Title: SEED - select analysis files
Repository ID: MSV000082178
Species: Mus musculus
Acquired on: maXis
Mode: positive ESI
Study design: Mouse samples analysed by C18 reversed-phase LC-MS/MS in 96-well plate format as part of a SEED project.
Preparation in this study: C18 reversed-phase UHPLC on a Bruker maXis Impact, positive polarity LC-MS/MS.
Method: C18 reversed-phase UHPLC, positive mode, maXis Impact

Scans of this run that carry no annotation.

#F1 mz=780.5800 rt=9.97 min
[87.0462,999]
[88.0504,57]
[99.0851,47]
[117.0948,205]
[145.0899,70]
[157.1258,60]
[175.1371,110]
[200.1272,108]
[203.1328,327]
[204.1335,68]
[233.1824,106]
[261.1746,152]
[319.2185,87]
[341.1997,89]
[533.3463,121]
[705.4560,61]
[725.5143,55]
[762.5304,49]

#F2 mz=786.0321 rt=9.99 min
[81.0342,27]
[87.0461,359]
[88.0498,32]
[145.0895,39]
[200.1261,48]
[203.1342,97]
[226.9579,32]
[229.1493,36]
[261.1754,42]
[341.2035,34]
[417.2552,33]
[475.3048,40]
[533.3375,22]
[591.3896,20]
[762.5248,27]
[763.0460,19]
[765.5189,26]
[786.0339,999]

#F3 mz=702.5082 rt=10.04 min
[90.9788,263]
[99.0837,166]
[115.0785,407]
[157.1264,999]
[158.1302,190]
[158.9695,253]
[206.1444,200]
[215.1688,291]
[226.9577,837]
[294.9439,179]
[362.9377,225]
[371.2540,215]
[698.9722,398]
[699.4686,504]
[699.9823,204]

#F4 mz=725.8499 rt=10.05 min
[87.0468,150]
[117.0949,152]
[175.1357,110]
[380.2542,137]
[389.2580,147]
[409.2809,148]
[409.7775,92]
[438.2980,123]
[447.3054,148]
[467.3250,137]
[496.3394,105]
[505.3438,94]
[525.3657,103]
[554.3801,99]
[563.3929,114]
[621.4322,154]
[679.4748,117]
[725.8484,999]

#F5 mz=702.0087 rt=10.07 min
[90.9779,160]
[99.0826,316]
[157.1274,518]
[158.9690,373]
[177.1196,131]
[206.1445,147]
[215.1682,127]
[226.9589,607]
[255.1686,104]
[362.9330,108]
[545.3752,116]
[681.4761,272]
[681.9774,120]
[682.4907,108]
[698.4673,588]
[698.9622,999]
[699.4728,659]

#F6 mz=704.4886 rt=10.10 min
[87.0472,44]
[99.0806,30]
[115.0786,39]
[157.1272,114]
[158.1259,35]
[158.9675,54]
[226.9567,194]
[429.3046,43]
[669.4527,29]
[681.4908,83]
[681.9708,32]
[704.4864,999]

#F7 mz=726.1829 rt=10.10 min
[87.0461,232]
[117.0937,161]
[175.1358,115]
[186.1279,107]
[313.2060,132]
[380.2533,132]
[389.2586,134]
[409.2764,254]
[438.3003,198]
[447.3058,164]
[467.3224,158]
[496.3375,156]
[505.3405,118]
[554.3822,99]
[563.3892,192]
[621.4370,119]
[679.4774,228]
[726.1803,999]

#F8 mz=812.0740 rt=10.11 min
[87.0465,999]
[115.0785,85]
[117.0943,169]
[145.0904,230]
[157.1251,113]
[175.1377,278]
[200.1272,267]
[203.1339,498]
[229.1496,228]
[261.1740,223]
[319.2133,119]
[341.1994,85]
[399.2473,146]
[417.2566,143]
[792.0554,97]

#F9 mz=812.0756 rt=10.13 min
[87.0462,999]
[115.0785,58]
[117.0940,198]
[145.0880,101]
[175.1362,169]
[200.1277,228]
[203.1328,378]
[229.1495,81]
[233.1798,81]
[255.1628,65]
[258.1674,55]
[261.1736,197]
[319.2223,99]
[341.2031,73]
[475.2970,70]
[649.4341,64]
[791.5485,64]
[812.0746,57]

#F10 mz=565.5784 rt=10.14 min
[90.9776,114]
[158.9680,256]
[226.9567,311]
[281.3008,136]
[282.2853,991]
[283.2941,130]
[299.3098,330]
[300.3145,64]
[309.3324,201]
[310.3188,999]
[311.3203,234]
[327.3437,350]
[328.3493,134]
[429.3401,67]
[562.3434,61]
[563.3380,48]
[563.3821,63]
[565.5798,138]

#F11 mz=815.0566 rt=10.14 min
[81.0343,22]
[87.0457,269]
[145.0896,48]
[200.1254,40]
[203.1322,106]
[204.1368,26]
[216.9308,20]
[229.1498,35]
[258.1698,27]
[261.1772,52]
[341.2043,32]
[359.2125,20]
[417.2601,22]
[475.2986,34]
[533.3385,23]
[785.5323,26]
[812.5749,44]
[815.0557,999]

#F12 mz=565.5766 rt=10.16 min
[90.9778,66]
[158.9679,179]
[226.9578,334]
[281.3031,187]
[282.2861,999]
[283.2888,219]
[299.3126,286]
[300.3167,78]
[309.3335,155]
[310.2584,44]
[310.3186,845]
[311.3212,185]
[327.3450,244]
[328.3480,54]
[562.3401,58]
[563.3471,52]
[563.3881,105]
[565.5729,67]

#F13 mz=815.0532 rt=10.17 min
[81.0333,28]
[87.0462,264]
[117.0951,20]
[145.0885,37]
[200.1271,33]
[203.1338,102]
[204.1383,22]
[229.1475,21]
[261.1779,34]
[341.1997,31]
[417.2577,26]
[475.2990,20]
[591.3843,22]
[649.4272,19]
[791.5490,24]
[812.0781,36]
[812.5693,49]
[815.0541,999]

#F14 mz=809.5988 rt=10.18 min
[87.0459,999]
[88.0507,85]
[99.0838,56]
[117.0934,123]
[145.0891,149]
[175.1370,77]
[200.1254,157]
[203.1331,405]
[229.1492,55]
[233.1779,46]
[255.1657,46]
[261.1744,198]
[341.1985,59]
[417.2584,75]
[475.2969,80]
[591.3917,61]
[765.5104,49]
[806.5679,45]

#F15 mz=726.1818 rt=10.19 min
[87.0468,264]
[117.0935,249]
[157.1261,132]
[380.2545,155]
[389.2603,152]
[409.2744,225]
[438.2997,279]
[447.3045,203]
[467.3204,150]
[467.8238,159]
[496.3378,179]
[505.3410,232]
[525.3626,128]
[563.3865,177]
[587.5583,111]
[621.4378,157]
[679.4766,156]
[726.1825,999]

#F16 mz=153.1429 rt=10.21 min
[96.0814,111]
[111.0923,59]
[125.1122,47]
[153.1420,999]

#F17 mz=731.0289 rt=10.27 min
[87.0460,109]
[99.0824,220]
[115.0765,185]
[117.0962,153]
[157.1269,788]
[158.9671,107]
[175.1369,97]
[203.1299,81]
[215.1727,131]
[226.9577,224]
[252.8809,93]
[371.2447,130]
[487.3261,109]
[710.4944,142]
[727.4858,729]
[727.9893,999]
[728.4945,550]
[728.9939,134]

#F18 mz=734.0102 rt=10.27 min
[87.0458,85]
[115.0768,43]
[117.0941,44]
[145.0920,45]
[157.1257,162]
[177.1212,35]
[215.1659,40]
[226.9545,98]
[295.1981,35]
[527.3676,66]
[710.4954,59]
[710.9960,43]
[731.5046,45]
[734.0098,999]

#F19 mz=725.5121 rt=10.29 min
[87.0462,156]
[99.0836,102]
[117.0939,114]
[157.1289,129]
[175.1380,167]
[226.9539,155]
[380.2606,144]
[389.2599,111]
[409.2811,134]
[447.3055,150]
[467.3240,130]
[496.3439,115]
[505.3435,163]
[525.3624,122]
[554.3927,104]
[679.4760,201]
[680.4799,122]
[725.5126,999]

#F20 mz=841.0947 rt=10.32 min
[87.0465,999]
[88.0503,62]
[117.0934,177]
[145.0908,141]
[175.1375,140]
[200.1268,169]
[203.1334,316]
[204.1387,63]
[226.9610,63]
[229.1469,125]
[233.1801,74]
[261.1731,165]
[319.2216,71]
[341.1994,62]
[399.2402,70]
[417.2530,102]
[823.5524,101]
[841.0928,132]

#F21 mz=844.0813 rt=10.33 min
[87.0461,274]
[145.0893,39]
[175.1387,18]
[200.1248,89]
[203.1328,103]
[229.1491,40]
[255.1622,18]
[261.1737,62]
[319.2189,25]
[341.2002,23]
[417.2527,26]
[457.2888,18]
[591.3834,18]
[821.0800,24]
[841.0986,38]
[841.5932,87]
[842.0930,34]
[844.0755,999]

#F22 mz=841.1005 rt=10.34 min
[81.0321,70]
[87.0462,999]
[99.0829,61]
[117.0943,188]
[145.0899,121]
[175.1351,113]
[200.1251,201]
[203.1337,339]
[204.1346,46]
[226.9564,57]
[229.1510,47]
[233.1823,106]
[258.1670,46]
[261.1749,157]
[341.1987,72]
[417.2579,48]
[820.5840,49]
[841.1030,125]

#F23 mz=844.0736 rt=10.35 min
[87.0459,261]
[88.0496,21]
[117.0933,20]
[145.0883,38]
[157.1262,19]
[200.1268,59]
[203.1299,95]
[229.1492,30]
[261.1745,52]
[319.2172,31]
[341.2028,19]
[417.2526,19]
[475.2955,23]
[591.3909,23]
[841.0988,43]
[841.5945,35]
[842.0891,24]
[844.0769,999]

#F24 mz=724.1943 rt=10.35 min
[87.0460,680]
[117.0950,587]
[157.1075,430]
[157.1253,802]
[158.9681,523]
[175.1367,587]
[216.9295,519]
[226.9570,999]
[233.1817,634]
[409.2812,619]
[438.2940,680]
[467.3184,834]
[467.8189,523]
[496.3415,716]
[505.3415,877]
[525.3521,426]
[563.3858,806]
[621.4318,544]

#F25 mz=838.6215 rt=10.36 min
[87.0461,999]
[88.0493,81]
[99.0831,57]
[117.0914,126]
[145.0890,180]
[157.1263,86]
[175.1375,102]
[200.1264,141]
[203.1317,535]
[226.9624,104]
[229.1480,91]
[233.1779,64]
[261.1775,150]
[319.2184,99]
[341.2036,61]
[430.9202,65]
[475.2978,88]
[820.5702,58]

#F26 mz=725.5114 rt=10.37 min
[87.0454,237]
[117.0929,178]
[157.1263,100]
[175.1402,114]
[216.9310,143]
[218.9274,85]
[226.9546,117]
[380.2556,141]
[389.2590,82]
[438.7969,90]
[447.3033,141]
[467.3203,86]
[496.3408,106]
[496.8478,78]
[505.3462,119]
[563.3867,89]
[679.4820,156]
[725.5116,999]

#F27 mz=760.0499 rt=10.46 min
[87.0430,91]
[99.0813,145]
[115.0789,166]
[117.0940,120]
[157.1263,657]
[158.9695,82]
[177.1259,83]
[215.1671,198]
[216.9281,110]
[226.9561,298]
[233.1809,96]
[371.2481,109]
[733.5049,103]
[756.5067,849]
[757.0071,999]
[757.5220,494]
[758.0101,183]
[758.5103,133]

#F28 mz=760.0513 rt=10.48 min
[81.0336,88]
[99.0822,167]
[117.0924,102]
[157.1259,602]
[158.1276,143]
[158.9700,90]
[175.1392,96]
[206.1447,144]
[215.1719,163]
[216.9260,227]
[226.9574,454]
[233.1805,123]
[352.9049,154]
[739.5229,155]
[756.5099,878]
[757.0098,999]
[757.5123,620]
[758.0168,330]

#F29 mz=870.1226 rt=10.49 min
[87.0465,999]
[117.0934,192]
[145.0890,328]
[157.1261,126]
[175.1389,92]
[200.1252,472]
[203.1327,650]
[226.9570,210]
[229.1462,173]
[233.1790,94]
[261.1740,266]
[319.2183,251]
[341.1971,124]
[417.2527,127]
[476.2886,99]
[487.3347,110]
[867.6471,111]
[870.1099,299]

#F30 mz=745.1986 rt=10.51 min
[81.0338,84]
[87.0456,290]
[117.0942,115]
[157.1251,83]
[175.1382,141]
[203.1328,103]
[216.9268,94]
[380.2556,103]
[389.2572,88]
[409.7801,86]
[438.3010,92]
[447.3005,159]
[467.3198,133]
[505.3440,122]
[525.3598,86]
[679.4800,106]
[737.5117,109]
[745.1931,999]

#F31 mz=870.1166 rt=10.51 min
[87.0460,999]
[88.0473,86]
[117.0937,179]
[145.0897,140]
[157.1248,81]
[158.9682,66]
[175.1377,130]
[200.1252,188]
[203.1325,493]
[226.9563,141]
[258.1658,75]
[261.1730,244]
[309.2859,69]
[319.2204,115]
[341.2060,111]
[417.2574,98]
[533.3481,70]
[870.1119,198]

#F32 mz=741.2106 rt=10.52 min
[87.0458,999]
[117.0922,469]
[157.1252,332]
[200.1267,446]
[203.1338,333]
[313.2069,300]
[351.2340,234]
[380.2521,385]
[409.2820,261]
[447.2953,243]
[467.3189,420]
[467.8211,218]
[496.3389,343]
[563.3882,341]
[621.4343,301]
[679.4728,289]
[737.5209,258]
[738.5120,231]

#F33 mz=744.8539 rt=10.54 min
[87.0460,216]
[117.0948,108]
[157.1252,86]
[186.1301,78]
[200.1246,80]
[341.2007,73]
[371.2484,74]
[389.2583,75]
[409.2780,86]
[438.3009,118]
[447.3045,74]
[467.3182,128]
[496.3402,73]
[505.3454,121]
[621.4298,91]
[679.4725,114]
[737.5136,88]
[744.8536,999]

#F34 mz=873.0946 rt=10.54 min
[81.0335,20]
[87.0460,232]
[145.0885,29]
[200.1276,61]
[203.1320,105]
[204.1347,21]
[226.9559,31]
[258.1663,20]
[261.1768,51]
[319.2204,22]
[341.1904,16]
[475.2936,25]
[870.1176,25]
[870.2818,16]
[870.6140,55]
[870.9626,18]
[871.1177,35]
[873.0969,999]

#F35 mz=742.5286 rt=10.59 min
[87.0460,999]
[117.0944,322]
[157.1248,352]
[175.1376,437]
[186.1279,442]
[380.2498,341]
[389.2585,409]
[409.2770,490]
[438.2955,597]
[447.3014,527]
[467.3216,585]
[467.8215,400]
[496.3380,310]
[505.3416,367]
[563.3922,440]
[621.4343,403]
[679.4766,345]
[737.5143,445]

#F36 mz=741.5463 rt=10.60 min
[87.0464,999]
[117.0930,388]
[157.1271,470]
[175.1371,510]
[186.1306,416]
[200.1276,333]
[233.1821,443]
[380.2564,346]
[389.2607,515]
[409.2789,421]
[438.2926,481]
[447.3000,620]
[467.3203,664]
[467.8222,569]
[496.3401,830]
[525.3633,687]
[554.3886,388]
[679.4672,413]

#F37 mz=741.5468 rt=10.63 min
[87.0461,999]
[99.0823,437]
[117.0939,735]
[175.1376,749]
[203.1331,437]
[215.1511,402]
[389.2582,414]
[409.2763,513]
[438.3003,712]
[467.3163,624]
[496.3405,523]
[505.3510,393]
[525.3593,545]
[554.3849,379]
[563.3852,572]
[583.4035,393]
[679.4742,388]
[737.5208,614]

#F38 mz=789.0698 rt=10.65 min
[87.0459,134]
[99.0826,158]
[117.0922,81]
[157.1252,480]
[206.1441,108]
[215.1674,86]
[216.9248,150]
[226.9548,269]
[233.1815,93]
[243.9481,85]
[294.9490,105]
[745.2001,76]
[756.5077,74]
[785.5297,491]
[786.0329,999]
[786.5341,530]
[787.0324,266]
[787.5485,77]

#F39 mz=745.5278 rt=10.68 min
[87.0456,110]
[117.0950,81]
[233.1792,77]
[380.2550,84]
[389.2586,85]
[409.2751,132]
[409.7760,89]
[438.2980,148]
[447.2976,141]
[467.3190,138]
[467.8201,84]
[496.3409,76]
[525.3624,104]
[563.3846,89]
[621.4360,99]
[679.4771,94]
[737.5208,144]
[745.5287,999]

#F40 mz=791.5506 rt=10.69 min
[87.0474,54]
[99.0822,59]
[157.1270,224]
[158.9666,72]
[177.1212,57]
[206.1447,38]
[216.9277,69]
[226.9586,182]
[233.1801,32]
[352.9043,33]
[757.0130,35]
[789.0640,45]
[791.5474,999]

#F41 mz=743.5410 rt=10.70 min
[87.0460,988]
[117.0925,904]
[157.1081,450]
[175.1371,659]
[186.1263,559]
[380.2549,690]
[389.2574,729]
[409.2752,874]
[438.2967,858]
[447.3022,867]
[467.3156,999]
[496.3380,586]
[505.3448,654]
[525.3624,900]
[563.3833,747]
[621.4265,617]
[679.4736,631]
[737.5121,897]

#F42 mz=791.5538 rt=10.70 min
[87.0471,61]
[99.0826,41]
[115.0788,58]
[157.1266,208]
[177.1220,54]
[215.1696,58]
[216.9284,93]
[218.9247,38]
[226.9581,185]
[309.2848,51]
[352.9018,43]
[429.2856,56]
[744.8729,50]
[745.1863,70]
[756.4975,56]
[757.0235,42]
[789.5367,42]
[791.5468,999]

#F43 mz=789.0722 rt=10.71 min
[81.0334,82]
[87.0439,179]
[115.0753,82]
[117.0939,82]
[157.1263,424]
[158.9657,89]
[215.1706,147]
[216.9278,105]
[226.9540,271]
[371.2455,76]
[744.8478,77]
[757.0040,141]
[785.5321,640]
[786.0301,999]
[786.5402,591]
[787.0312,154]
[787.5431,82]
[789.0675,92]

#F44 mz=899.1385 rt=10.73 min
[81.0334,111]
[87.0451,999]
[117.0949,279]
[145.0898,144]
[157.1264,114]
[175.1356,137]
[200.1266,300]
[203.1323,581]
[216.9291,120]
[226.9557,166]
[229.1466,181]
[233.1792,139]
[261.1757,235]
[309.2851,183]
[319.2197,99]
[341.2001,109]
[417.2552,123]
[899.1320,276]

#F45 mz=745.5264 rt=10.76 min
[175.1386,85]
[186.1295,91]
[389.2569,127]
[409.2753,132]
[438.2967,97]
[438.7991,89]
[447.3007,97]
[467.3173,121]
[496.3394,162]
[496.8435,110]
[505.3432,69]
[525.3539,69]
[554.3815,74]
[563.3860,104]
[621.4290,115]
[679.4803,101]
[737.5182,118]
[745.5283,999]

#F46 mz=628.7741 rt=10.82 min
[90.9787,107]
[117.0949,83]
[158.9667,133]
[175.1353,81]
[218.9241,116]
[223.0672,55]
[226.9563,224]
[389.2593,75]
[505.3369,52]
[563.3817,55]
[616.4870,127]
[625.3037,57]
[625.4128,79]
[628.7740,999]

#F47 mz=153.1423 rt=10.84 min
[96.0831,130]
[98.0870,35]
[125.1091,74]
[153.1422,999]

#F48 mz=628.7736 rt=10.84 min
[90.9797,63]
[115.0781,53]
[117.0928,59]
[158.9684,139]
[175.1398,59]
[218.9242,103]
[226.9559,188]
[331.2184,64]
[371.2582,47]
[380.2522,51]
[438.3028,74]
[447.3010,98]
[505.3420,69]
[616.4791,117]
[621.4182,51]
[625.4255,57]
[626.4247,57]
[628.7734,999]

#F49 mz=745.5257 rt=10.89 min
[117.0928,78]
[186.1267,68]
[351.2318,61]
[380.2548,54]
[389.2556,76]
[409.2744,110]
[438.2957,140]
[447.2992,103]
[467.3209,145]
[467.8134,89]
[496.3401,131]
[505.3413,59]
[525.3575,82]
[554.3804,79]
[621.4247,64]
[679.4692,99]
[737.5170,97]
[745.5278,999]

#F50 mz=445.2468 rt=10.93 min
[90.9773,106]
[107.9685,60]
[158.9641,81]
[175.0374,50]
[199.0743,43]
[341.1983,52]
[353.2332,57]
[399.2447,179]
[443.2637,47]
[443.3142,91]
[443.3415,143]
[445.2489,999]

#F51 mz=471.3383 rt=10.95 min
[90.9778,51]
[158.9640,60]
[467.5511,54]
[471.3361,999]

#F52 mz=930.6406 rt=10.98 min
[87.0457,181]
[88.0508,27]
[145.0868,58]
[200.1260,77]
[203.1309,103]
[216.9261,35]
[226.9559,72]
[229.1478,33]
[258.1713,24]
[287.1859,34]
[341.2043,28]
[417.2531,29]
[420.8889,25]
[573.3646,24]
[928.1546,73]
[928.6619,79]
[930.6370,999]

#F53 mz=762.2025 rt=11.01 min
[87.0458,721]
[117.0933,233]
[157.1237,133]
[158.9646,317]
[175.1367,257]
[203.1319,474]
[216.9280,277]
[226.9569,999]
[227.9592,128]
[229.1448,190]
[233.1793,141]
[261.1735,137]
[294.9412,132]
[352.9025,215]
[420.8945,191]
[467.3234,147]
[475.2949,129]
[626.4236,126]

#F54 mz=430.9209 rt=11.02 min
[90.9780,756]
[158.9672,999]
[226.9571,556]
[428.3100,124]
[429.2917,440]

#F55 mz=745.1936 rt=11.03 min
[117.0911,97]
[175.1373,80]
[226.9548,55]
[380.2538,56]
[389.2594,63]
[409.2697,81]
[409.7768,56]
[438.2956,116]
[438.7989,58]
[447.3006,94]
[467.3152,102]
[496.3347,57]
[505.3442,68]
[525.3607,66]
[563.3815,57]
[621.4254,59]
[680.4795,62]
[745.1902,999]

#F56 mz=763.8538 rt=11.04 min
[87.0455,234]
[117.0945,66]
[158.9660,70]
[200.1243,114]
[203.1304,114]
[216.9275,117]
[226.9565,271]
[229.1452,86]
[233.1776,48]
[258.1678,65]
[261.1755,55]
[319.2175,76]
[417.2616,52]
[423.2691,59]
[475.2964,56]
[744.8624,53]
[745.1948,76]
[763.8572,999]

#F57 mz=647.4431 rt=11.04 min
[90.9820,147]
[158.9668,108]
[164.9252,176]
[226.9533,272]
[232.9101,144]
[243.9438,86]
[611.3978,102]
[647.4438,999]

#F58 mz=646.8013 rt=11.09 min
[87.0446,651]
[117.0930,538]
[124.0884,393]
[142.9444,470]
[157.1219,452]
[158.9679,592]
[164.9229,999]
[216.9285,656]
[218.9258,371]
[226.9550,719]
[380.2529,466]
[438.2999,561]
[447.3033,606]
[505.3412,452]
[563.3643,420]
[563.3894,447]
[611.4053,430]
[621.4301,511]

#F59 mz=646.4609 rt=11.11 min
[81.0319,355]
[87.0458,719]
[117.0913,415]
[157.1193,425]
[158.9666,746]
[216.9301,593]
[226.9563,999]
[331.2141,523]
[341.1990,401]
[389.2566,551]
[409.2710,546]
[438.2870,635]
[447.2951,630]
[467.3116,420]
[505.3451,905]
[563.3854,476]
[621.4257,527]
[632.1078,565]

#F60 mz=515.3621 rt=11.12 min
[90.9774,98]
[158.9686,177]
[175.0358,50]
[226.9538,50]
[243.9422,63]
[469.3208,66]
[515.3630,999]

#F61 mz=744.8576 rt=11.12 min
[87.0469,79]
[117.0927,69]
[157.1287,113]
[158.9681,67]
[216.9272,111]
[226.9565,112]
[380.2543,100]
[409.2750,103]
[447.2946,217]
[525.8604,83]
[737.5076,84]
[741.4963,102]
[741.9816,75]
[742.5231,113]
[744.8555,999]

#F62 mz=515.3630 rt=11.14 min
[90.9775,69]
[107.9691,60]
[158.9684,99]
[175.9521,46]
[176.0673,61]
[226.9584,109]
[515.3607,999]

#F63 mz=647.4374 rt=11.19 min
[87.0465,101]
[158.9682,63]
[164.9258,34]
[216.9297,62]
[218.9193,55]
[226.9581,166]
[273.2047,37]
[306.9021,34]
[351.2289,39]
[380.2569,50]
[389.2552,56]
[409.2738,39]
[438.2924,35]
[438.8013,34]
[467.8109,34]
[563.3840,51]
[621.4268,72]
[647.4374,999]

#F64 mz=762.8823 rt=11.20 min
[87.0459,385]
[117.0928,356]
[157.1245,232]
[186.1286,192]
[216.9254,448]
[226.9560,999]
[233.1813,200]
[313.2030,168]
[389.2618,203]
[409.2796,172]
[447.2923,171]
[496.3419,242]
[505.3387,215]
[525.3591,244]
[621.4279,163]
[679.4728,345]
[737.5054,268]
[748.8546,171]

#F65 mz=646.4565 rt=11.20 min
[87.0447,999]
[90.9773,395]
[164.9224,330]
[226.9538,540]
[313.2034,439]
[371.2493,314]
[389.2531,387]
[438.2912,326]
[447.2935,351]
[467.8246,334]
[505.3435,520]
[563.3848,520]
[621.4201,375]
[643.4844,387]

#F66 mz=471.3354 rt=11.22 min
[135.0037,45]
[200.9571,42]
[468.5470,81]
[471.3366,999]

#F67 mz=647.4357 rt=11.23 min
[87.0466,66]
[90.9789,48]
[117.0945,38]
[158.9671,105]
[216.9267,48]
[380.2508,40]
[389.2505,42]
[417.2483,46]
[505.3416,76]
[647.4363,999]

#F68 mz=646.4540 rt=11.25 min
[158.9659,916]
[164.9230,642]
[226.9573,999]
[389.2626,547]

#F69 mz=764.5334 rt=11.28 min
[117.0928,63]
[158.9659,63]
[226.9546,126]
[380.2545,54]
[389.2547,68]
[409.2711,90]
[438.2977,79]
[467.3190,66]
[496.3350,66]
[505.3414,56]
[525.3585,50]
[554.8821,65]
[621.4275,49]
[679.4766,55]
[737.5154,61]
[762.5230,100]
[763.0205,71]
[764.5367,999]

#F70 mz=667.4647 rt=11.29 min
[87.0442,239]
[90.9784,86]
[117.0957,74]
[158.9681,303]
[175.1322,67]
[203.1350,132]
[226.9550,999]
[227.9563,82]
[243.9390,82]
[261.1728,79]
[294.9471,68]
[313.2045,69]
[417.2447,64]
[646.4238,92]
[665.4200,83]
[667.4559,629]

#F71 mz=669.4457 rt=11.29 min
[87.0456,137]
[90.9788,100]
[117.0941,65]
[158.9661,316]
[226.9548,779]
[294.9436,66]
[591.3717,51]
[646.4349,57]
[666.7830,601]
[667.1165,666]
[667.4625,999]
[667.7997,970]
[669.4390,853]

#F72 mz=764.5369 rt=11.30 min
[87.0450,60]
[117.0932,62]
[226.9557,186]
[380.2482,57]
[389.2560,46]
[409.2806,72]
[438.2954,106]
[447.3007,54]
[467.3150,100]
[496.3379,67]
[505.3421,66]
[525.3572,66]
[525.8588,46]
[554.3780,56]
[737.5070,62]
[762.5220,53]
[763.0189,53]
[764.5369,999]

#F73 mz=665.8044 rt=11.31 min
[87.0444,214]
[90.9773,212]
[158.9660,447]
[226.9545,999]
[233.1772,147]
[438.2997,75]
[475.2876,81]
[505.3362,97]
[651.7744,101]
[663.4328,147]
[663.4708,139]

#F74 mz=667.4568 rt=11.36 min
[87.0456,158]
[90.9781,60]
[117.0907,27]
[158.9657,136]
[175.1348,35]
[186.1291,44]
[200.1255,51]
[203.1301,54]
[226.9531,253]
[229.1487,28]
[362.9323,31]
[380.2509,28]
[438.3024,30]
[496.3294,28]
[505.3383,41]
[621.4229,32]
[651.4554,49]
[667.4584,999]
